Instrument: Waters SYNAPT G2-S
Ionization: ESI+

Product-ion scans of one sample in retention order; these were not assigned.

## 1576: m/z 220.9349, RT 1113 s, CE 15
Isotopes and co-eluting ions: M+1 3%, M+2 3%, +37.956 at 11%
149.6212 | 75; 118.6978 | 100

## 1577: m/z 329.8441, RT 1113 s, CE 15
302.8972 | 45; 287.8511 | 45; 274.8340 | 69; 272.7827 | 67; 267.8405 | 100; 263.8649 | 47
253.8290 | 45; 248.8535 | 47; 234.9240 | 59; 209.8741 | 71; 206.8329 | 92; 187.8371 | 63
186.8650 | 53; 171.8600 | 55; 170.8657 | 45; 167.8487 | 73; 158.9274 | 78; 127.0671 | 67

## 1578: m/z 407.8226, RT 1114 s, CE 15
391.7722 | 67; 343.3291 | 62; 330.8168 | 95; 326.7997 | 68; 324.8251 | 70; 317.7999 | 100
294.8358 | 73; 276.8643 | 58; 276.8250 | 57; 266.8080 | 80; 264.8022 | 65; 262.8320 | 93
256.8438 | 57; 228.2898 | 67; 213.8380 | 57; 194.8738 | 67; 172.8600 | 82; 110.0405 | 77

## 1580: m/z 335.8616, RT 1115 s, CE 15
296.8438 | 62; 280.2573 | 41; 255.8772 | 58; 253.8852 | 57; 253.1297 | 51; 252.8281 | 51
233.8445 | 41; 232.9012 | 57; 229.8863 | 100; 224.9116 | 58; 215.8914 | 70; 208.8537 | 52
206.8929 | 69; 188.8235 | 95; 172.0098 | 48; 156.9620 | 61; 150.8831 | 51; 144.8689 | 48

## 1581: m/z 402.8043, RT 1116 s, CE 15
385.7922 | 35; 346.7989 | 38; 343.8271 | 44; 336.8122 | 35; 315.8336 | 49; 296.8103 | 76
282.8101 | 82; 277.0402 | 34; 264.7964 | 40; 252.9148 | 34; 251.8234 | 36; 251.8165 | 45
249.8067 | 69; 224.9111 | 100; 224.8246 | 54; 217.8805 | 37; 196.8099 | 37; 114.9372 | 52

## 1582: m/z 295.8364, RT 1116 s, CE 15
277.8954 | 19; 255.8809 | 13; 250.8676 | 16; 245.8512 | 13; 234.8652 | 16; 218.8268 | 12
217.8716 | 35; 211.8945 | 22; 209.8752 | 21; 203.8454 | 16; 194.8768 | 22; 189.8703 | 20
184.8895 | 18; 171.8564 | 100; 169.8671 | 21; 155.8596 | 16; 142.0108 | 14; 127.8863 | 31

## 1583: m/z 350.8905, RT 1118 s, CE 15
323.1516 | 45; 306.8534 | 66; 301.8292 | 36; 287.8468 | 43; 285.8608 | 58; 276.7982 | 50
231.0654 | 36; 204.8359 | 47; 195.8832 | 41; 193.0185 | 59; 188.8479 | 51; 187.7952 | 39
178.0445 | 100; 168.9256 | 55; 160.9269 | 41; 136.0605 | 35; 135.9228 | 68; 107.9869 | 45

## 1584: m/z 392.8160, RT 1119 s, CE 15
348.9305 | 45; 337.3270 | 100; 330.8345 | 52; 327.2314 | 90; 316.7878 | 55; 314.7561 | 88
308.8577 | 55; 302.8454 | 52; 252.8301 | 43; 251.8208 | 48; 240.8059 | 50; 210.9366 | 67
193.0307 | 52; 186.8321 | 42; 182.8593 | 45; 174.9002 | 43; 164.9273 | 60; 139.9578 | 45

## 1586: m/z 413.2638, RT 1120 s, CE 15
413.2623 | 100; 366.0412 | 70; 357.8069 | 32; 355.7968 | 31; 354.8549 | 36; 338.8022 | 36
327.8079 | 39; 327.7969 | 40; 327.7385 | 31; 308.8554 | 34; 306.8444 | 33; 299.1027 | 33
274.8345 | 45; 264.8021 | 45; 260.8472 | 43; 251.8772 | 34; 248.8276 | 39; 193.0104 | 70

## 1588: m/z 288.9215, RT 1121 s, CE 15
270.8935 | 51; 233.8345 | 66; 231.8780 | 72; 229.8774 | 55; 229.8711 | 92; 221.8861 | 62
211.8737 | 66; 196.8664 | 52; 196.2062 | 100; 182.9096 | 66; 173.0567 | 43; 170.9142 | 66
167.9216 | 72; 163.0034 | 53; 156.8894 | 59; 137.0709 | 70; 120.8836 | 96; 116.9320 | 45

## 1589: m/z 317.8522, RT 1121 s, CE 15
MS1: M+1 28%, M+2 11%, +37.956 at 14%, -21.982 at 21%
284.8705 | 94; 260.8867 | 51; 238.8723 | 70; 236.8604 | 55; 234.8881 | 85; 215.8592 | 62
213.8474 | 70; 188.8420 | 51; 175.8814 | 66; 174.9027 | 98; 172.8670 | 87; 148.1152 | 100
147.0103 | 68; 144.9390 | 55; 142.0759 | 51; 136.9311 | 57; 132.9025 | 51; 110.9765 | 62

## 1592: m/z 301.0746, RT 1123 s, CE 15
301.0718 | 52; 275.8100 | 41; 269.2234 | 41; 266.8274 | 50; 258.8376 | 96; 254.9798 | 67
224.9142 | 56; 216.8385 | 59; 210.1877 | 54; 208.8780 | 59; 193.8938 | 52; 183.9272 | 44
175.8901 | 69; 175.8488 | 35; 150.9099 | 35; 137.8611 | 56; 128.8728 | 91; 106.1134 | 100

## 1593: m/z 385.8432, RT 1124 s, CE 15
345.8556 | 83; 339.8250 | 60; 329.8014 | 58; 323.8302 | 79; 321.3278 | 73; 296.8261 | 87
286.8783 | 65; 277.8410 | 95; 274.8233 | 67; 272.8497 | 66; 264.7956 | 77; 259.7654 | 57
254.8449 | 92; 249.8307 | 58; 234.8667 | 72; 220.8329 | 82; 215.8311 | 100; 203.1798 | 65

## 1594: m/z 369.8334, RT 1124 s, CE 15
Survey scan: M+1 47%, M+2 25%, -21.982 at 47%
328.8196 | 67; 324.8300 | 56; 308.3490 | 48; 302.8497 | 52; 301.2168 | 65; 296.8713 | 59
272.2909 | 48; 265.8024 | 48; 264.8018 | 79; 252.8446 | 58; 251.1515 | 64; 238.9328 | 100
231.8323 | 53; 202.8256 | 58; 186.8321 | 45; 168.0632 | 55; 156.9554 | 100; 116.1230 | 56

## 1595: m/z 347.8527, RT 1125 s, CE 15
302.8568 | 26; 287.8483 | 30; 282.0578 | 24; 268.8362 | 16; 231.8830 | 13; 218.8678 | 16
213.8315 | 21; 207.8224 | 16; 205.8329 | 18; 204.8419 | 16; 204.8338 | 100; 202.8967 | 26
202.8511 | 14; 191.1422 | 14; 185.0600 | 22; 184.1235 | 14; 136.9312 | 16; 136.0635 | 16

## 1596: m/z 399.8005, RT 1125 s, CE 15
372.8109 | 56; 362.8552 | 48; 346.8314 | 52; 342.8847 | 98; 312.8030 | 92; 300.7914 | 84
278.8600 | 65; 269.9446 | 50; 264.1693 | 56; 260.8125 | 55; 248.7885 | 48; 240.8763 | 100
213.8729 | 48; 198.9129 | 68; 198.8339 | 45; 189.9862 | 65; 188.8660 | 45; 183.8567 | 56

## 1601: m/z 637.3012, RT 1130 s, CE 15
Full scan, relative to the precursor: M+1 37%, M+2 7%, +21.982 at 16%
632.6219 | 64; 564.6103 | 60; 549.7631 | 80; 545.6914 | 100; 536.6213 | 64; 532.7240 | 58
529.6321 | 78; 509.7387 | 58; 459.5196 | 62; 442.7069 | 65; 418.7438 | 64; 416.7678 | 65
392.7457 | 56; 388.8182 | 69; 345.7456 | 58; 330.8418 | 64; 324.8379 | 62; 312.8179 | 56

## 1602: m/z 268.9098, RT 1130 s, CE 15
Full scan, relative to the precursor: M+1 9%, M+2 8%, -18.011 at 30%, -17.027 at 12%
259.7592 | 97; 250.9074 | 92; 248.8898 | 100; 210.8821 | 79; 207.8795 | 41; 203.8608 | 41
194.9180 | 51; 184.8627 | 62; 180.8662 | 56; 171.8584 | 56; 162.9076 | 85; 160.9158 | 48
155.8605 | 79; 144.9310 | 49; 144.8659 | 100; 134.8622 | 62; 122.9521 | 67; 121.9877 | 41

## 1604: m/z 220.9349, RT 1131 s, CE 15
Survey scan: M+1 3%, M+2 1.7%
169.9100 | 71; 166.0647 | 52; 156.8662 | 48; 153.8126 | 94; 149.1187 | 100; 148.9110 | 61
144.0099 | 71

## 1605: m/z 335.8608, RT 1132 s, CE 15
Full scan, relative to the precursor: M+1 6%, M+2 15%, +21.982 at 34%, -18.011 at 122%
268.8483 | 59; 255.8501 | 71; 252.9108 | 64; 236.8407 | 96; 236.8364 | 54; 232.9215 | 56
231.8668 | 69; 222.8395 | 64; 207.8307 | 52; 193.8667 | 100; 191.8997 | 49; 187.8282 | 51
181.0375 | 93; 175.8931 | 85; 150.9123 | 59; 136.9054 | 74; 134.9104 | 77; 128.8943 | 64

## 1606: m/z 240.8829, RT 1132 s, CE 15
231.0522 | 69; 225.8778 | 19; 225.1028 | 22; 215.0341 | 100; 206.9037 | 22; 171.8958 | 48
120.8722 | 27

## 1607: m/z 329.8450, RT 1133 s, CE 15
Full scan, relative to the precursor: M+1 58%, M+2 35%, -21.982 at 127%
294.8471 | 33; 286.9705 | 48; 268.8755 | 100; 267.8440 | 38; 254.8436 | 42; 233.8585 | 33
230.8562 | 30; 220.8489 | 31; 214.9075 | 48; 214.0456 | 47; 213.8546 | 30; 211.9961 | 34
211.0178 | 47; 205.8379 | 53; 199.8287 | 52; 153.9319 | 30; 140.9163 | 39; 137.9843 | 30

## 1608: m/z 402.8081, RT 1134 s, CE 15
385.8069 | 24; 360.8389 | 25; 316.8440 | 27; 313.7885 | 53; 309.8186 | 23; 307.7725 | 28
299.8066 | 25; 296.7972 | 23; 270.9043 | 24; 264.8024 | 35; 258.8258 | 29; 257.8186 | 100
242.9186 | 38; 240.8784 | 24; 230.8396 | 31; 206.9052 | 29; 156.8968 | 24; 139.0827 | 26

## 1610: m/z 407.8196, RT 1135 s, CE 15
375.1331 | 34; 363.8163 | 34; 361.2245 | 39; 331.7082 | 71; 326.7967 | 100; 301.7963 | 64
289.8288 | 43; 287.8073 | 36; 283.8434 | 33; 283.8360 | 29; 278.8366 | 38; 264.8020 | 99
264.2582 | 47; 250.8278 | 28; 236.9931 | 31; 203.8484 | 31; 201.8644 | 41; 163.9155 | 39

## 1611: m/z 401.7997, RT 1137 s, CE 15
325.7898 | 81; 323.1777 | 84; 307.7650 | 100; 296.8591 | 81; 293.8103 | 50; 274.8183 | 90
269.8046 | 50; 263.2460 | 57; 249.8073 | 57; 247.8788 | 64; 247.0262 | 76; 222.8921 | 64
198.9141 | 60; 196.8829 | 52; 192.9699 | 59; 178.9058 | 52; 174.8827 | 53; 133.1035 | 50

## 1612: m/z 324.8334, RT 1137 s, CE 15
287.8488 | 33; 281.1215 | 26; 240.8764 | 52; 229.8903 | 29; 228.8847 | 26; 223.8536 | 53
216.8205 | 36; 209.8710 | 100; 207.8779 | 28; 206.9901 | 30; 206.8236 | 48; 205.8305 | 59
205.8191 | 28; 204.8346 | 68; 194.8820 | 37; 191.9058 | 28; 175.8848 | 31; 128.9962 | 32

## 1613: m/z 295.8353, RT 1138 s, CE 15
256.8113 | 13; 255.8806 | 24; 240.9551 | 16; 210.9120 | 26; 208.8844 | 21; 197.0801 | 20
194.9063 | 12; 191.8806 | 23; 191.8511 | 24; 190.8815 | 27; 190.8499 | 13; 189.8724 | 78
189.8648 | 13; 184.8503 | 33; 174.8829 | 15; 173.8901 | 17; 173.8725 | 27; 171.8591 | 100

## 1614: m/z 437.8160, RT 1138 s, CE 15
434.0457 | 51; 399.6519 | 31; 391.8080 | 34; 377.7700 | 34; 359.1342 | 37; 353.8628 | 46
346.7638 | 54; 330.0695 | 100; 319.9171 | 54; 284.8592 | 70; 261.9856 | 31; 249.8356 | 38
238.9117 | 30; 224.9242 | 31; 212.8659 | 38; 198.8370 | 31; 190.8732 | 43; 122.9910 | 30

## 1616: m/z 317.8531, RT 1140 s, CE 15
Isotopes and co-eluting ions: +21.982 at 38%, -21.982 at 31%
280.8517 | 53; 277.8568 | 60; 260.8141 | 58; 256.8809 | 64; 254.8608 | 74; 254.8469 | 58
253.8203 | 45; 228.8179 | 45; 220.8489 | 53; 214.9163 | 47; 214.8293 | 100; 212.8864 | 49
201.8284 | 91; 190.8729 | 75; 142.8864 | 58; 136.9318 | 60; 128.8745 | 47; 116.9495 | 51

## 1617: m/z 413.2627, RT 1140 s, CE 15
357.8066 | 46; 355.8010 | 92; 354.8220 | 35; 339.7693 | 32; 329.8051 | 58; 311.8368 | 32
310.8501 | 43; 299.2853 | 56; 283.8205 | 34; 278.8577 | 34; 265.8021 | 53; 260.7699 | 42
258.8123 | 35; 249.8405 | 44; 249.7991 | 32; 212.0392 | 31; 204.8296 | 100; 191.8391 | 32

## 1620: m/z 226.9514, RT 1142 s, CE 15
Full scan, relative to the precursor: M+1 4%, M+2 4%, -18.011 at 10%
198.8718 | 66; 167.8713 | 34; 164.9487 | 26; 144.9332 | 100; 129.0671 | 34; 127.9531 | 90
107.0578 | 24

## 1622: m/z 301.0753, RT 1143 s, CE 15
277.1269 | 79; 246.1802 | 35; 243.9483 | 35; 240.8534 | 45; 238.8817 | 44; 236.8572 | 80
233.8813 | 62; 233.7540 | 52; 212.8832 | 38; 211.8890 | 100; 210.8839 | 37; 209.8773 | 39
192.9370 | 48; 190.8743 | 44; 188.9164 | 51; 159.9681 | 59; 128.8717 | 85; 112.8997 | 32

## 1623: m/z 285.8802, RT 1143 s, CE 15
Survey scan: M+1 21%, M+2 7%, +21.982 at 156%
256.9601 | 14; 250.8983 | 15; 247.8857 | 11; 245.8939 | 8; 242.8550 | 17; 233.8635 | 12
229.8742 | 37; 227.8806 | 16; 225.8757 | 8; 222.8738 | 10; 221.2616 | 10; 212.8686 | 20
210.8812 | 9; 209.8746 | 100; 194.8700 | 28; 192.8727 | 12; 169.9042 | 9; 128.8726 | 9

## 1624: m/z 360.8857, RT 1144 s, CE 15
344.7953 | 46; 297.8385 | 46; 296.8209 | 50; 285.8329 | 67; 258.8503 | 65; 256.8426 | 67
252.0011 | 46; 248.8802 | 75; 226.0663 | 85; 225.9140 | 73; 206.9036 | 83; 194.0045 | 73
188.8657 | 71; 180.9199 | 54; 173.8711 | 54; 151.9195 | 46; 136.0623 | 100; 129.9386 | 77

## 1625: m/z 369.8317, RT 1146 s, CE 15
337.0354 | 46; 311.0820 | 38; 295.7860 | 49; 294.8034 | 100; 291.8346 | 44; 273.1103 | 60
255.9834 | 38; 250.8232 | 62; 238.8844 | 40; 236.0690 | 59; 226.8391 | 43; 212.0964 | 52
191.0574 | 36; 190.8465 | 79; 171.8902 | 36; 171.1154 | 57; 149.0257 | 60; 125.0818 | 48

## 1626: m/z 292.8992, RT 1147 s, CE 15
258.9005 | 49; 257.8703 | 26; 251.8747 | 31; 249.8164 | 30; 232.8519 | 56; 211.8864 | 40
210.8922 | 100; 209.8710 | 61; 204.8876 | 43; 192.8735 | 39; 184.8590 | 49; 175.9075 | 34
174.8981 | 41; 172.8656 | 25; 162.9064 | 25; 139.0100 | 40; 124.8981 | 44; 116.9352 | 61

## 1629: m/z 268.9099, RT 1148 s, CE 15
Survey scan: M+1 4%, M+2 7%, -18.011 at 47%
229.9449 | 35; 228.8920 | 40; 212.8419 | 52; 210.8849 | 42; 206.8990 | 38; 204.8795 | 35
198.9355 | 26; 194.9207 | 36; 194.0644 | 26; 192.8728 | 35; 188.8483 | 28; 181.8765 | 100
180.9462 | 28; 171.8586 | 57; 170.0628 | 26; 167.0684 | 32; 113.0263 | 31; 112.8984 | 60

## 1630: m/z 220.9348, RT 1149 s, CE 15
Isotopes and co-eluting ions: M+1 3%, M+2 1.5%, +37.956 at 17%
207.0312 | 26; 187.0662 | 57; 181.0816 | 20; 174.8771 | 33; 135.9289 | 19; 133.9122 | 18
116.9454 | 100; 113.9040 | 29

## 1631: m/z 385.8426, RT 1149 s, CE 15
369.8269 | 70; 347.7631 | 87; 327.7950 | 91; 325.8123 | 100; 299.8404 | 83; 286.7967 | 89
282.8007 | 96; 279.8331 | 85; 265.7989 | 67; 264.8045 | 73; 256.8514 | 83; 255.8495 | 67
247.8231 | 76; 239.1219 | 78; 211.8529 | 76; 194.9545 | 74; 174.0111 | 87; 164.9274 | 72

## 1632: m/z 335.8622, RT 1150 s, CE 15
308.8808 | 57; 280.8503 | 61; 268.8449 | 51; 255.8465 | 71; 250.8396 | 48; 234.8380 | 53
229.8787 | 100; 224.9073 | 48; 218.8624 | 44; 206.8998 | 85; 204.9138 | 56; 204.8357 | 80
189.8465 | 61; 188.8419 | 54; 132.9051 | 57; 124.8935 | 59; 113.9063 | 39; 105.0032 | 39

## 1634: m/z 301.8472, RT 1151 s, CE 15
248.9700 | 38; 245.8497 | 31; 242.1045 | 28; 238.8747 | 100; 232.8971 | 45; 220.8621 | 35
214.8843 | 38; 209.8697 | 33; 198.8719 | 55; 194.8665 | 42; 173.9016 | 31; 165.9337 | 27
155.1926 | 40; 140.9117 | 28; 136.8792 | 42; 131.0826 | 45; 119.0385 | 28; 116.9305 | 36

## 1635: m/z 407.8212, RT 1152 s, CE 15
371.8002 | 43; 368.8125 | 41; 367.8267 | 45; 348.8165 | 57; 326.8025 | 39; 319.8575 | 37
292.9014 | 63; 282.6994 | 100; 277.8310 | 41; 276.8221 | 92; 271.8066 | 39; 266.7975 | 48
227.8140 | 40; 220.8663 | 36; 203.8380 | 48; 200.8062 | 47; 195.8921 | 43; 189.8353 | 57

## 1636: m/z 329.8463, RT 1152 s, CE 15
313.8077 | 40; 311.2591 | 42; 290.8639 | 72; 272.8541 | 40; 268.8686 | 100; 259.8176 | 69
254.8943 | 43; 246.8579 | 52; 240.8817 | 55; 227.0477 | 72; 212.8796 | 75; 209.8786 | 64
208.8939 | 87; 201.2047 | 55; 175.8583 | 43; 156.8926 | 60; 118.9213 | 42; 112.1104 | 40

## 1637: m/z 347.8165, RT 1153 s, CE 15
305.8567 | 15; 301.1628 | 15; 294.8667 | 14; 292.8143 | 22; 266.8312 | 33; 254.8721 | 14
251.8380 | 16; 250.0936 | 13; 249.8360 | 18; 244.8507 | 13; 224.9192 | 37; 222.8412 | 16
210.8030 | 18; 206.8267 | 16; 204.8324 | 100; 156.8881 | 35; 149.1003 | 17; 136.0630 | 30

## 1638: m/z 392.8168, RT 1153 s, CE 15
377.8514 | 46; 359.8125 | 61; 346.2455 | 54; 336.3816 | 83; 331.7875 | 72; 311.3615 | 76
310.7962 | 52; 287.8340 | 52; 257.8627 | 83; 254.8632 | 69; 245.8232 | 48; 244.8885 | 78
244.7990 | 67; 240.8885 | 47; 211.8523 | 65; 202.8514 | 100; 188.8612 | 100; 172.8666 | 50

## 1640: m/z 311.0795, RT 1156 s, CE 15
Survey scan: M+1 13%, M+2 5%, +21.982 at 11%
311.0832 | 41; 311.0760 | 76; 250.8994 | 32; 227.8849 | 33; 218.8675 | 23; 211.8735 | 82
210.8818 | 40; 209.8770 | 83; 209.8719 | 64; 207.8275 | 44; 189.8465 | 31; 188.8620 | 31
173.0782 | 37; 156.0761 | 100; 154.0629 | 39; 127.0528 | 35; 108.0469 | 45; 108.0427 | 39

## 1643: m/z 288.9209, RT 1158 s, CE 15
270.8861 | 45; 232.9095 | 53; 230.8766 | 41; 225.8357 | 37; 216.8316 | 100; 212.8737 | 47
212.8636 | 49; 211.8629 | 45; 204.8288 | 92; 185.8846 | 51; 184.9061 | 43; 175.8815 | 94
167.9177 | 67; 159.9119 | 51; 148.9351 | 47; 137.9663 | 39; 132.9832 | 78; 128.8692 | 37

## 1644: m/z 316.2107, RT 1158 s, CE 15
308.9152 | 42; 247.8580 | 29; 233.8644 | 29; 229.8425 | 100; 220.8875 | 25; 220.8787 | 28
214.8280 | 48; 212.0709 | 24; 198.9078 | 34; 195.9245 | 32; 192.8272 | 35; 191.8300 | 31
189.8344 | 27; 184.9053 | 38; 171.8527 | 43; 163.8736 | 24; 127.0327 | 33; 112.9254 | 30

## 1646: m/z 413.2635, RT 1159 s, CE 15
377.7833 | 49; 373.8148 | 45; 355.8032 | 59; 336.7491 | 46; 327.9690 | 73; 305.7989 | 52
304.8358 | 53; 304.1287 | 41; 266.7975 | 40; 265.8035 | 100; 258.8487 | 41; 256.8499 | 47
250.8199 | 86; 249.1330 | 42; 243.2517 | 53; 242.8220 | 38; 206.8967 | 40; 204.8340 | 53

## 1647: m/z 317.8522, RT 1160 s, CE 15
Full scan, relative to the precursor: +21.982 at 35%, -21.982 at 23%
300.8897 | 35; 280.8702 | 48; 251.8273 | 63; 249.8210 | 33; 245.8957 | 100; 231.0824 | 53
223.0122 | 88; 218.8623 | 33; 215.8369 | 73; 194.8294 | 37; 186.8828 | 57; 177.8256 | 35
150.9117 | 48; 139.0365 | 43; 136.9336 | 47; 127.1509 | 39; 124.0598 | 35; 110.9763 | 39

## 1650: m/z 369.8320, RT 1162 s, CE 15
312.8341 | 54; 306.8634 | 57; 292.7903 | 59; 291.8149 | 54; 291.7927 | 63; 289.7941 | 52
282.8338 | 61; 282.7965 | 59; 269.3007 | 54; 265.8480 | 54; 258.8295 | 59; 249.8328 | 57
248.2452 | 67; 244.8779 | 61; 217.8695 | 69; 200.8891 | 100; 182.9065 | 69; 177.1255 | 56

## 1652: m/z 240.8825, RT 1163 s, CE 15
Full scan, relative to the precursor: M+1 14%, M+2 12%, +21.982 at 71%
230.2410 | 28; 222.0262 | 25; 197.9286 | 25; 195.1895 | 41; 180.8671 | 31; 176.1947 | 31
168.0094 | 34; 161.0996 | 100; 140.9068 | 28; 138.0149 | 34; 120.9562 | 46; 117.9360 | 62
113.9856 | 44

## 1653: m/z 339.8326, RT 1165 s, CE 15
278.8417 | 81; 265.8391 | 49; 253.9094 | 58; 253.0009 | 60; 251.8495 | 49; 249.8944 | 60
228.9006 | 62; 207.1072 | 89; 206.8698 | 42; 202.0798 | 55; 191.8615 | 100; 190.8384 | 53
173.0564 | 100; 169.0790 | 60; 167.0362 | 47; 135.0121 | 53; 133.8996 | 55; 120.0396 | 43

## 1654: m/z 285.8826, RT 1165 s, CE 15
268.9096 | 22; 254.8496 | 18; 251.9028 | 20; 250.9022 | 24; 247.8785 | 27; 237.8809 | 19
231.9599 | 17; 227.8854 | 41; 212.8705 | 25; 209.8763 | 36; 209.8722 | 100; 203.8046 | 19
201.2512 | 32; 196.0951 | 24; 190.9683 | 17; 170.8873 | 16; 163.9542 | 21; 128.8709 | 20

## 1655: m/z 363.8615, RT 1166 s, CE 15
305.8613 | 48; 300.8442 | 42; 282.8095 | 55; 278.8028 | 60; 268.3024 | 48; 266.9418 | 43
258.8297 | 65; 255.8519 | 42; 252.8966 | 40; 243.8415 | 64; 215.8271 | 42; 210.8933 | 45
209.8674 | 55; 206.8885 | 57; 194.8771 | 79; 185.7999 | 42; 175.0063 | 100; 128.8948 | 63

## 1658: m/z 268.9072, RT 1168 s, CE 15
237.1480 | 25; 233.8610 | 24; 222.9137 | 90; 210.8793 | 100; 192.8714 | 71; 189.8765 | 32
180.9154 | 28; 178.9285 | 23; 176.9203 | 26; 176.8857 | 23; 170.9098 | 33; 168.9227 | 33
166.8171 | 44; 146.8994 | 23; 142.8712 | 34; 140.9576 | 33; 140.9162 | 39; 140.0142 | 39

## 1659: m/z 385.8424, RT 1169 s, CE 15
369.8335 | 48; 352.8289 | 84; 326.8524 | 40; 323.8351 | 41; 323.8152 | 42; 311.8373 | 74
299.8376 | 40; 291.9734 | 38; 285.7784 | 40; 279.9450 | 51; 251.8385 | 43; 251.7969 | 60
231.8867 | 38; 204.8936 | 50; 202.0212 | 100; 191.0075 | 36; 185.0120 | 94; 178.9064 | 51

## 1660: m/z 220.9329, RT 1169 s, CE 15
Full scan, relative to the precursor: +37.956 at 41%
187.8279 | 87; 152.9085 | 82; 148.9082 | 63; 136.7931 | 100; 136.2338 | 73

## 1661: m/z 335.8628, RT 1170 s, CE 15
283.7881 | 24; 278.8978 | 25; 274.8538 | 24; 271.8403 | 25; 253.8815 | 34; 251.8697 | 51
246.8795 | 25; 204.8323 | 100; 196.8925 | 36; 189.8704 | 33; 187.8820 | 26; 179.9070 | 60
172.8506 | 25; 171.8598 | 27; 170.8574 | 27; 162.9126 | 34; 144.9296 | 32; 127.8888 | 26

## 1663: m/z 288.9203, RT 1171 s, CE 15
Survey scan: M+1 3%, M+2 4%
261.0630 | 40; 238.8609 | 100; 229.8837 | 63; 213.8701 | 40; 212.8811 | 39; 211.8640 | 63
210.8727 | 36; 205.8752 | 40; 194.8728 | 43; 188.8807 | 35; 180.8813 | 35; 170.8715 | 35
157.0304 | 37; 155.9068 | 33; 151.1229 | 36; 131.0618 | 35; 127.0524 | 46; 110.1404 | 33
